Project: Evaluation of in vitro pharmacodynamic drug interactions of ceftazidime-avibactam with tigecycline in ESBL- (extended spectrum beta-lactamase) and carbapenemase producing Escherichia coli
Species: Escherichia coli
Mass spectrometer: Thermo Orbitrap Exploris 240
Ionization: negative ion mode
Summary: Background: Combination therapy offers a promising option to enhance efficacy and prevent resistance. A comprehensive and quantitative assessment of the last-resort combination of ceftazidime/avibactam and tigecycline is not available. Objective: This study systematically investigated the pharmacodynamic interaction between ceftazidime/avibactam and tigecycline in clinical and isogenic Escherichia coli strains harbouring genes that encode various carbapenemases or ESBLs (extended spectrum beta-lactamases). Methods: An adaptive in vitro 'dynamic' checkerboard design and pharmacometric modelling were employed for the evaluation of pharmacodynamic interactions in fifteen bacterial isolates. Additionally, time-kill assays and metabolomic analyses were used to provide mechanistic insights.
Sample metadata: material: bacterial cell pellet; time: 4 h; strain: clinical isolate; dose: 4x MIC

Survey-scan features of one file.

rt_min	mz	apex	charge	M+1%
1.59	149.9449	1.3e6	-	-
1.59	206.9600	1.2e6	-	-
1.59	203.8691	1.2e6	-	-
1.59	130.9314	1.2e6	-	-
1.59	435.2524	1.2e6	-	-
1.59	85.0296	1.1e6	-	-
1.59	459.2062	1.1e6	-	-
1.59	125.9004	1.1e6	-	-
1.59	728.5232	1.0e6	1	53
1.59	421.7529	9.8e5	-	-
1.59	227.1291	9.5e5	-	-
1.59	205.8673	9.4e5	-	-
1.59	216.9944	8.6e5	-	-
1.59	183.1028	8.6e5	-	-
1.59	196.9721	8.5e5	-	-
1.59	691.5125	8.3e5	1	20
1.59	495.2732	8.3e5	-	-
1.59	259.1089	7.7e5	-	-
1.59	125.8992	7.7e5	-	-
1.59	266.0745	7.6e5	-	-
1.59	351.1852	7.3e5	-	-
1.59	700.4913	7.2e5	1	37
1.59	169.0872	6.9e5	-	-
1.59	433.7524	6.8e5	-	-
1.59	634.4451	6.7e5	1	15
1.59	103.9568	6.6e5	-	-
1.59	156.1032	6.2e5	-	-
1.59	251.0595	6.0e5	-	-
1.59	201.1498	6.0e5	-	-
1.59	870.5259	5.8e5	1	57
1.59	842.4948	5.5e5	-	-
1.59	159.1028	5.3e5	-	-
1.59	228.1606	5.2e5	-	-
1.59	127.8975	5.1e5	-	-
1.59	275.1403	5.0e5	-	-
1.59	273.1345	4.9e5	-	-
1.59	207.0123	4.4e5	-	-
1.59	79.6146	4.4e5	-	-
1.59	215.1289	4.3e5	-	-
1.59	674.4766	4.1e5	1	48
1.59	91.0554	4.1e5	-	-
1.59	730.5387	4.1e5	-	-
1.59	163.0767	4.0e5	-	-
1.59	229.1445	3.9e5	-	-
1.59	257.1396	3.7e5	-	-
1.59	187.0979	3.6e5	-	-
1.59	185.0832	3.6e5	-	-
1.59	213.1134	3.4e5	-	-
1.59	379.2167	3.4e5	-	-
1.59	201.1134	3.3e5	-	-
1.59	241.1447	3.3e5	-	-
1.59	79.3906	3.0e5	-	-
1.59	447.7680	3.0e5	-	-
1.59	245.1394	3.0e5	-	-
1.59	199.0978	2.8e5	-	-
1.59	243.1604	2.7e5	-	-
1.59	171.9580	2.7e5	-	-
1.59	130.0592	2.7e5	-	-
1.59	155.0715	2.7e5	-	-
1.59	427.7524	2.6e5	-	-
1.59	267.0908	2.4e5	-	-
1.59	187.0766	2.4e5	-	-
1.59	203.9397	2.2e5	-	-
1.59	340.1188	2.2e5	-	-
1.59	299.1616	2.1e5	-	-
1.59	127.0766	2.1e5	-	-
1.59	225.1499	2.0e5	-	-
1.59	243.1240	2.0e5	-	-
1.59	676.4919	1.9e5	-	-
1.59	241.0307	1.8e5	-	-
1.59	237.1134	1.8e5	-	-
1.59	309.1244	1.8e5	-	-
1.59	183.1392	1.7e5	-	-
1.59	329.2335	1.7e5	-	-
1.59	241.9686	1.4e5	-	-
1.59	275.0115	1.2e5	-	-
1.59	145.0872	1.1e5	-	-
1.59	740.5236	9.8e4	-	-
1.60	225.7960	1.7e6	-	-
1.60	464.2787	1.4e6	-	-
1.60	216.8304	1.3e6	-	-
1.60	169.0985	1.3e6	-	-
1.60	316.7267	1.2e6	-	-
1.60	301.7677	1.1e6	-	-
1.60	325.1197	1.0e6	-	-
1.60	236.8794	9.6e5	-	-
1.60	238.8776	9.6e5	-	-
1.60	305.7636	9.5e5	-	-
1.60	199.1090	6.5e5	-	-
1.60	157.0872	4.8e5	-	-
1.60	356.1040	4.1e5	-	-
1.60	227.7938	3.3e5	-	-
1.60	180.9568	2.3e5	-	-
1.60	187.0549	2.2e5	-	-
1.60	136.8633	1.6e5	-	-
1.60	135.0565	1.2e5	-	-
1.60	641.0904	8.7e4	-	-
1.61	101.0609	1.6e6	-	-
1.61	233.0933	5.4e5	-	-
1.61	87.0452	5.3e5	-	-
1.61	241.0832	3.2e5	-	-
1.62	424.2476	4.1e5	1	29
1.62	155.0828	1.8e5	-	-
1.62	158.8711	1.4e5	-	-
1.62	153.0671	1.3e5	-	-
1.63	134.8948	4.2e5	-	-
1.63	136.8918	1.3e5	-	-
1.63	584.2726	1.3e5	-	-
1.64	285.1125	2.5e5	-	-
1.64	238.1087	9.4e4	-	-
1.64	319.1301	9.1e4	-	-
1.64	181.9919	8.3e4	-	-
1.65	137.0246	1.4e5	-	-
1.65	412.3187	1.1e5	-	-
1.65	196.0712	9.4e4	-	-
1.65	287.1096	7.0e4	-	-
1.65	247.0589	6.9e4	-	-
1.66	109.0408	1.2e6	-	-
1.66	91.0302	9.0e5	-	-
1.66	145.0521	7.9e5	-	-
1.66	124.0518	7.4e5	-	-
1.66	107.0364	7.0e5	-	-
1.66	132.0569	6.9e5	-	-
1.66	166.0592	6.3e5	1	6
1.66	107.0445	5.9e5	-	-
1.66	130.0412	4.7e5	-	-
1.66	120.0568	4.2e5	-	-
1.66	133.0521	4.2e5	-	-
1.66	171.0678	3.9e5	-	-
1.66	118.0412	3.8e5	-	-
1.66	92.0255	3.6e5	-	-
1.66	157.0522	3.3e5	-	-
1.66	159.0678	3.3e5	-	-
1.66	105.0459	3.3e5	-	-
1.66	148.0518	3.1e5	-	-
1.66	186.0788	3.0e5	-	-
1.66	82.0299	2.8e5	-	-
1.66	123.0565	2.7e5	-	-
1.66	147.0678	2.7e5	-	-
1.66	65.9986	2.6e5	-	-
1.66	150.0675	2.4e5	-	-
1.66	97.0408	2.3e5	-	-
1.66	136.0518	2.1e5	-	-
1.66	93.0347	1.9e5	-	-
1.66	134.0361	1.9e5	-	-
1.66	122.0361	1.8e5	-	-
1.66	138.0674	1.8e5	-	-
1.66	144.0569	1.8e5	-	-
1.66	134.0725	1.6e5	-	-
1.66	146.0725	1.4e5	-	-
1.66	104.0256	1.4e5	-	-
1.66	66.0098	1.3e5	-	-
1.66	81.0459	1.1e5	-	-
1.66	185.0836	1.1e5	-	-
1.66	156.0569	8.5e4	-	-
1.68	186.1137	2.9e5	1	12
1.68	91.0554	2.6e5	-	-
1.68	112.0169	1.0e5	-	-
1.68	131.0365	8.6e4	-	-
1.69	163.0403	1.1e6	1	12
1.69	389.2916	7.2e4	-	-
1.70	112.0171	3.6e5	-	-
1.70	133.9919	2.8e5	-	-
1.70	193.0232	2.2e5	-	-
1.70	208.9186	1.2e5	-	-
1.70	261.0033	1.2e5	-	-
1.70	160.9357	9.3e4	-	-
1.70	219.0777	7.8e4	-	-
1.71	167.8369	9.2e5	-	-
1.71	245.0294	3.9e5	-	-
1.71	298.1298	7.2e4	-	-
1.73	136.8634	2.2e5	-	-
1.73	61.0205	8.7e4	-	-
1.74	106.0412	2.0e6	-	-
1.75	285.1458	1.3e5	-	-
1.77	171.0679	3.1e5	-	-
1.77	180.0338	3.0e5	-	-
1.77	157.0522	2.1e5	-	-
1.77	145.0521	2.1e5	-	-
1.77	186.0788	2.0e5	-	-
1.77	159.0680	2.0e5	-	-
1.77	198.0788	1.8e5	-	-
1.77	130.0412	1.7e5	-	-
1.77	213.0896	1.4e5	-	-
1.77	172.0631	1.3e5	-	-
1.77	162.0675	9.6e4	-	-
1.77	225.0895	9.5e4	-	-
1.77	205.0732	9.5e4	-	-
1.77	212.0944	8.0e4	-	-
1.77	189.0784	7.5e4	-	-
1.79	155.0019	4.6e5	-	-
1.80	155.8744	3.1e5	-	-
1.80	157.8725	1.2e5	-	-
1.81	181.0178	9.3e4	-	-
1.82	155.0019	4.8e5	-	-
1.83	233.1046	2.7e5	1	15
1.83	136.8633	2.5e5	-	-
1.85	271.1665	1.5e5	1	19
1.86	132.8680	1.0e6	-	-
1.86	134.8663	3.1e5	-	-
1.86	171.0123	2.7e5	1	8
1.86	267.0922	1.6e5	1	18
1.86	166.0511	1.5e5	-	-
1.86	277.1558	7.1e4	-	-
1.87	134.8651	5.0e5	-	-
1.87	263.0442	1.5e5	-	-
1.87	179.0383	1.4e5	-	-
1.87	100.9337	1.0e5	-	-
1.88	203.0352	1.3e6	1	11
1.88	202.0272	2.8e5	1	9
1.89	132.8680	1.1e6	-	-
1.89	136.8633	2.5e5	-	-
1.90	159.0679	1.0e5	-	-
1.91	253.2175	7.2e5	1	18
1.91	186.0789	1.3e5	-	-
1.91	157.0522	1.2e5	-	-
1.91	198.0787	9.9e4	-	-
1.91	213.0896	8.3e4	-	-
1.91	328.1688	7.2e4	-	-
1.92	210.9318	9.7e4	-	-
1.93	342.2403	9.1e5	1	17
1.93	208.9348	2.4e5	-	-
1.93	286.9121	1.1e5	-	-
1.94	169.8339	8.3e5	-	-
1.94	378.2172	5.5e5	1	17
1.94	376.1651	4.2e5	1	19
1.94	405.2361	4.2e5	1	20
1.95	355.1880	9.4e4	-	-
1.96	232.9248	1.4e5	-	-
1.97	106.0412	2.0e6	-	-
1.97	329.1528	1.4e5	-	-
1.99	173.8293	1.3e5	-	-
1.99	147.0123	8.6e4	-	-
2.00	180.9237	1.6e5	-	-
2.00	378.1621	1.3e5	-	-
2.00	341.1915	9.5e4	-	-
2.00	99.0089	8.7e4	-	-
2.03	83.0251	1.0e6	-	-
2.03	107.0364	2.5e5	-	-
2.03	145.0522	2.3e5	-	-
2.03	130.0412	1.4e5	-	-
2.03	133.0521	1.3e5	-	-
2.03	131.0365	1.0e5	-	-
2.03	159.0680	9.2e4	-	-
2.03	110.0361	8.5e4	-	-
2.05	168.8364	1.1e5	-	-
2.07	171.8320	3.6e5	-	-
2.07	320.0738	1.4e5	1	10
2.07	293.0548	1.2e5	1	14
2.08	73.0296	1.1e6	-	-
2.08	136.8634	2.2e5	-	-
2.09	155.0019	4.7e5	-	-
2.09	194.8559	1.1e5	-	-
2.09	172.8302	8.9e4	-	-
2.09	182.9217	7.1e4	-	-
2.10	61.0181	2.1e6	-	-
2.10	141.0171	1.5e6	-	-
2.11	136.8633	2.0e5	-	-
2.13	417.1997	3.2e5	1	17
2.13	354.2040	2.7e5	1	21
2.14	171.0679	1.7e5	-	-
2.14	159.0679	8.5e4	-	-
2.14	194.9739	7.7e4	-	-
2.14	198.0788	7.2e4	-	-
2.15	124.9915	7.9e5	1	3
2.16	390.1808	2.5e5	1	20
2.16	136.8633	2.2e5	-	-
2.18	83.0252	6.8e5	-	-
2.18	186.0788	1.2e5	-	-
2.18	145.0522	1.2e5	-	-
2.18	203.9397	1.0e5	-	-
2.18	107.0445	9.4e4	-	-
2.18	165.0228	7.9e4	-	-
2.22	136.8633	1.9e5	-	-
2.22	60.0174	9.8e4	-	-
2.23	126.9531	6.0e5	-	-
2.25	115.0402	9.1e5	1	5
2.26	167.8369	7.2e5	-	-
2.26	136.8633	1.7e5	-	-
2.26	145.0522	1.0e5	-	-
2.28	106.0412	1.7e6	-	-
2.30	197.0431	1.9e5	-	-
2.30	231.9459	1.2e5	-	-
2.31	134.0474	1.2e6	1	5
2.31	73.0296	1.0e6	-	-
2.31	233.9437	7.2e4	-	-
2.32	233.1046	9.4e4	-	-
2.33	83.0252	1.3e6	-	-
2.33	109.0409	5.4e5	-	-
2.33	107.0365	3.9e5	-	-
2.33	91.0303	3.7e5	-	-
2.33	145.0522	3.2e5	-	-
2.33	124.0518	3.1e5	-	-
2.33	68.0143	3.0e5	-	-
2.33	132.0569	3.0e5	-	-
2.33	107.0446	2.9e5	-	-
2.33	92.0255	2.1e5	-	-
2.33	130.0412	2.0e5	-	-
2.33	120.0569	1.8e5	-	-
2.33	118.0412	1.7e5	-	-
2.33	157.0522	1.6e5	-	-
2.33	133.0522	1.6e5	-	-
2.33	65.9986	1.6e5	-	-
2.33	131.0365	1.6e5	-	-
2.33	159.0679	1.5e5	-	-
2.33	171.0679	1.5e5	-	-
2.33	163.0628	1.4e5	-	-
2.33	105.0460	1.3e5	-	-
2.33	147.0678	1.3e5	-	-
2.33	148.0518	1.3e5	-	-
2.33	186.0788	1.3e5	-	-
2.33	82.0299	1.2e5	-	-
2.33	66.0098	1.2e5	-	-
2.33	121.0521	1.1e5	-	-
2.33	110.0361	1.1e5	-	-
2.33	123.0566	1.0e5	-	-
2.33	194.9739	1.0e5	-	-
2.33	97.0409	9.3e4	-	-
2.33	122.0362	9.2e4	-	-
2.33	67.0302	8.3e4	-	-
2.33	150.0675	8.2e4	-	-
2.33	198.0787	8.2e4	-	-
2.33	138.0675	7.5e4	-	-
2.33	172.0631	7.3e4	-	-
2.33	116.0256	7.0e4	-	-
2.34	134.0474	1.0e6	1	5
2.35	243.1716	3.0e5	-	-
2.37	131.0715	3.0e5	1	7
2.38	136.8634	1.9e5	-	-
2.39	131.0365	7.1e4	-	-
2.40	266.0896	1.7e5	-	-
2.40	372.1605	8.8e4	-	-
2.42	167.8369	6.6e5	-	-
2.42	326.1109	4.4e5	1	13
2.42	329.0855	3.2e5	1	11
2.43	302.0664	8.8e5	1	10
2.43	121.0297	2.3e5	-	-
2.43	312.0952	8.6e4	1	22
2.44	155.0021	4.4e5	-	-
2.44	117.9970	7.6e4	-	-
2.45	82.9542	2.4e5	-	-
2.47	121.0296	2.4e5	-	-
2.48	136.8633	1.7e5	-	-
2.48	192.0529	1.1e5	-	-
2.50	374.1727	8.1e4	1	29
2.53	106.0411	1.3e6	1	12
2.53	73.0295	1.1e6	-	-
2.53	133.9919	1.0e6	1	4
2.54	83.0251	8.8e5	-	-
2.54	107.0364	2.3e5	-	-
2.54	145.0521	1.9e5	-	-
2.54	132.0569	1.7e5	-	-
2.54	171.0679	1.5e5	-	-
2.54	159.0679	1.3e5	-	-
2.54	130.0412	1.2e5	-	-
2.54	186.0787	1.2e5	-	-
2.54	163.0627	1.0e5	-	-
2.54	131.0364	9.9e4	-	-
2.54	105.0459	9.3e4	-	-
2.54	65.9986	8.6e4	-	-
2.54	136.0517	7.1e4	-	-
2.57	170.8334	1.6e5	-	-
2.58	236.9530	6.9e4	-	-
2.59	264.0297	6.0e5	1	7
2.59	179.0383	1.1e5	-	-
2.60	106.0412	1.7e6	1	5
2.61	107.0364	1.1e5	-	-
2.61	163.0627	7.0e4	-	-
2.62	136.8633	1.7e5	-	-
2.62	145.0522	1.1e5	-	-
2.64	94.9951	2.1e5	-	-
2.67	135.0313	2.0e6	-	-
2.67	73.0295	1.1e6	-	-
2.68	171.0678	1.2e5	-	-
2.68	198.0786	7.1e4	-	-
2.69	136.8633	1.6e5	-	-
2.69	202.1086	1.0e5	-	-
2.69	224.8036	9.2e4	-	-
2.70	106.0411	1.4e6	-	-
2.70	65.0146	4.4e5	-	-
2.72	132.8680	6.7e5	-	-
2.72	136.8633	1.9e5	-	-
2.75	340.1881	1.0e6	1	18
2.75	403.1840	5.5e5	1	18
2.75	376.1650	4.0e5	-	-
2.75	307.0614	3.2e5	1	19
2.75	378.1621	1.3e5	1	18
2.76	303.0836	8.1e4	-	-
2.77	379.1014	2.9e5	1	18
2.78	121.0296	1.4e6	1	7
2.78	293.0519	7.9e5	1	11
2.78	217.0344	2.0e5	1	8
2.78	136.0284	1.9e5	-	-
2.78	235.9829	7.8e4	-	-
2.79	73.0295	1.1e6	-	-
2.79	309.0258	3.1e5	-	-
2.79	234.9566	9.7e4	-	-
2.79	377.1684	7.8e4	-	-
2.79	234.9277	7.7e4	-	-
2.80	107.0364	2.4e5	-	-
